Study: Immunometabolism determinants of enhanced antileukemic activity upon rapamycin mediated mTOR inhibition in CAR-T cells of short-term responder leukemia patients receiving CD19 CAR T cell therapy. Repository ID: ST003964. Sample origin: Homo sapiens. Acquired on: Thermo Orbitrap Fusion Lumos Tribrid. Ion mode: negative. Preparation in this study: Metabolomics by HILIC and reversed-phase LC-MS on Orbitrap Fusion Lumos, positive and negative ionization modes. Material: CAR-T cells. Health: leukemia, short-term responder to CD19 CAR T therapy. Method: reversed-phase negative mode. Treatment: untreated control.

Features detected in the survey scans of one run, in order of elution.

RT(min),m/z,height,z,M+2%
7.43,395.115,2.7e5,1,-
7.44,165.075,6.4e5,1,-
7.44,237.096,2.5e5,-,-
7.99,146.939,5.0e5,-,-
7.99,160.842,4.7e5,-,-
7.99,231.932,2.3e5,-,-
7.99,180.900,1.6e5,-,-
7.99,188.908,1.6e5,-,-
7.99,164.836,1.6e5,-,-
7.99,172.868,9.2e4,-,-
7.99,164.927,8.6e4,-,-
7.99,136.910,8.2e4,-,-
8.01,158.979,2.2e5,-,-
8.05,248.919,1.9e5,-,-
8.15,172.937,1.9e5,-,-
8.16,158.979,2.1e5,-,-
8.17,142.947,1.1e5,-,-
8.22,114.952,1.6e5,-,-
8.23,200.933,2.0e5,-,-
8.27,197.940,2.5e5,-,-
8.30,158.979,2.1e5,-,-
8.30,154.947,8.8e4,-,-
8.31,170.942,3.1e5,-,-
8.31,114.952,1.5e5,-,-
8.32,266.924,7.0e4,-,-
8.37,237.096,7.4e4,-,-
8.45,196.941,2.7e5,-,-
8.51,751.233,8.5e4,2,-
8.52,199.936,1.7e5,-,-
8.52,171.028,8.9e4,-,-
8.55,994.313,2.0e5,2,-
8.56,247.963,9.1e4,-,-
8.67,158.979,2.3e5,-,-
8.70,432.108,3.2e5,1,-
8.71,306.077,1.6e5,1,-
8.77,230.956,1.1e5,-,-
8.78,126.881,8.0e4,-,-
8.85,327.128,1.2e5,1,-
8.89,218.103,6.6e5,1,-
8.91,152.979,7.1e4,-,-
8.91,154.974,6.9e4,-,-
8.92,706.136,1.2e5,1,-
8.93,258.916,1.1e5,-,-
8.93,146.961,7.5e4,-,-
8.94,180.973,4.8e5,-,-
8.94,206.973,1.9e5,-,-
8.94,334.911,1.0e5,-,-
8.96,432.109,1.1e5,1,-
8.98,248.960,1.1e5,-,-
8.99,326.903,8.1e4,-,-
9.00,394.891,6.8e4,-,-
9.01,158.979,2.5e5,-,-
9.01,219.846,1.2e5,-,-
9.01,256.955,7.9e4,-,-
9.01,221.843,7.1e4,-,-
9.02,242.943,1.2e5,-,-
9.04,170.871,1.3e5,-,-
9.05,162.839,4.6e5,-,-
9.06,255.822,1.7e5,-,-
9.06,257.819,1.6e5,-,-
9.06,173.046,1.1e5,-,-
9.06,309.028,1.1e5,-,-
9.06,152.117,9.0e4,-,-
9.07,285.964,1.4e5,-,-
9.07,318.983,1.1e5,-,-
9.07,363.981,9.3e4,-,-
9.07,303.011,8.5e4,-,-
9.07,326.991,7.1e4,-,-
9.08,207.006,8.6e4,-,-
9.09,105.074,2.2e5,-,-
9.09,257.008,1.0e5,-,-
9.09,129.019,7.3e4,-,-
9.09,261.000,7.1e4,-,-
9.10,371.159,4.2e5,1,-
9.10,583.100,1.2e5,-,-
9.10,742.130,7.9e4,-,-
9.11,346.110,3.3e5,-,-
9.11,354.065,3.2e5,1,-
9.11,233.993,2.9e5,-,-
9.11,327.107,2.7e5,-,-
9.11,561.118,2.3e5,-,-
9.11,570.066,1.8e5,1,-
9.11,149.065,1.8e5,-,-
9.11,529.117,1.8e5,-,-
9.11,131.035,1.2e5,-,-
9.11,575.092,1.1e5,-,-
9.11,546.087,1.0e5,1,-
9.11,385.065,9.5e4,-,-
9.11,150.815,9.4e4,-,-
9.11,217.013,8.4e4,-,-
9.11,393.141,7.8e4,-,-
9.11,175.057,7.7e4,-,-
9.11,293.011,7.3e4,-,-
9.11,249.048,7.2e4,-,-
9.11,185.007,6.8e4,-,-
9.12,363.079,5.8e5,1,-
9.12,209.029,5.2e5,-,-
9.12,355.057,4.8e5,-,-
9.12,324.128,4.6e5,-,-
9.12,359.069,4.3e5,-,-
9.12,172.049,4.0e5,-,-
9.12,133.060,3.3e5,-,-
9.12,392.037,3.2e5,-,-
9.12,537.138,2.3e5,-,-
9.12,152.074,1.8e5,-,-
9.12,291.023,1.6e5,-,-
9.12,414.019,1.5e5,-,-
9.12,726.162,1.5e5,1,-
9.12,187.047,1.4e5,-,-
9.12,364.072,1.4e5,-,-
9.12,233.004,1.3e5,-,-
9.12,358.065,1.3e5,-,-
9.12,559.121,1.2e5,1,-
9.12,352.066,1.2e5,-,-
9.12,215.041,1.2e5,-,-
9.12,493.174,1.2e5,-,-
9.12,340.092,1.2e5,-,-
9.12,562.058,1.2e5,1,32
9.12,508.138,1.1e5,-,-
9.12,748.144,1.1e5,1,-
9.12,129.019,1.1e5,-,-
9.12,150.817,1.0e5,-,-
9.12,551.099,9.6e4,-,-
9.12,528.125,9.2e4,-,-
9.12,271.967,8.6e4,-,-
9.12,202.997,8.3e4,-,-
9.12,720.146,7.7e4,-,-
9.12,386.062,7.3e4,-,-
9.12,758.100,7.0e4,1,41
9.13,269.970,2.1e5,-,-
9.13,189.027,1.6e5,-,-
9.13,361.064,1.4e5,-,-
9.13,291.999,1.4e5,-,-
9.13,271.030,1.2e5,-,-
9.13,235.003,1.0e5,-,-
9.13,368.091,8.8e4,-,-
9.13,579.061,8.2e4,-,-
9.13,744.127,7.2e4,-,-
9.13,555.105,7.2e4,-,-
9.14,277.933,5.6e5,-,-
9.14,315.907,2.1e5,-,-
9.14,296.961,1.0e5,-,-
9.14,252.995,1.0e5,-,-
9.14,394.034,9.4e4,-,-
9.14,279.930,8.6e4,-,-
9.14,166.051,8.5e4,-,-
9.14,766.109,7.9e4,-,-
9.14,242.964,7.8e4,-,-
9.14,389.055,7.2e4,-,-
9.14,293.962,7.1e4,-,-
9.15,313.910,6.5e5,-,-
9.15,543.155,2.0e5,-,-
9.15,211.026,1.7e5,-,-
9.15,335.947,1.2e5,-,-
9.15,236.049,9.3e4,-,-
9.15,455.046,8.7e4,-,-
9.16,237.096,1.7e5,-,-
9.16,424.048,1.7e5,-,-
9.16,219.046,1.3e5,-,-
9.16,248.975,1.2e5,-,-
9.16,565.137,9.3e4,-,-
9.16,258.007,9.1e4,-,-
9.16,293.998,7.1e4,-,-
9.17,235.023,3.2e5,-,-
9.17,240.967,2.7e5,-,-
9.17,345.976,1.7e5,-,-
9.17,267.998,1.3e5,-,-
9.17,267.040,1.0e5,-,-
9.17,308.986,9.2e4,-,-
9.17,474.030,7.4e4,-,-
9.17,260.003,6.8e4,-,-
9.18,241.040,6.7e5,-,-
9.18,231.011,1.3e5,-,-
9.18,363.981,1.1e5,-,-
9.18,326.991,7.2e4,-,-
9.19,318.983,1.0e5,-,-
9.19,303.011,8.4e4,-,-
9.20,257.819,1.7e5,-,-
9.20,309.028,9.7e4,-,-
9.21,162.839,3.5e5,-,-
9.21,160.842,3.4e5,-,-
9.21,255.822,1.7e5,-,-
9.22,197.940,1.9e5,-,-
9.22,164.836,1.0e5,-,-
9.25,170.942,2.4e5,-,-
9.26,154.947,6.7e4,-,-
9.27,200.933,1.4e5,-,-
9.27,199.936,1.3e5,-,-
9.27,172.937,1.4e5,-,-
9.27,181.051,1.2e5,-,-
9.27,154.974,6.8e4,-,-
9.29,196.941,1.9e5,-,-
9.32,342.088,2.3e5,1,-
9.33,134.047,1.2e5,-,-
9.34,248.919,1.4e5,-,-
9.37,202.018,7.9e4,-,-
9.40,309.117,9.4e4,1,-
9.40,188.908,8.9e4,-,-
9.41,114.952,1.2e5,-,-
9.45,315.864,7.1e4,-,-
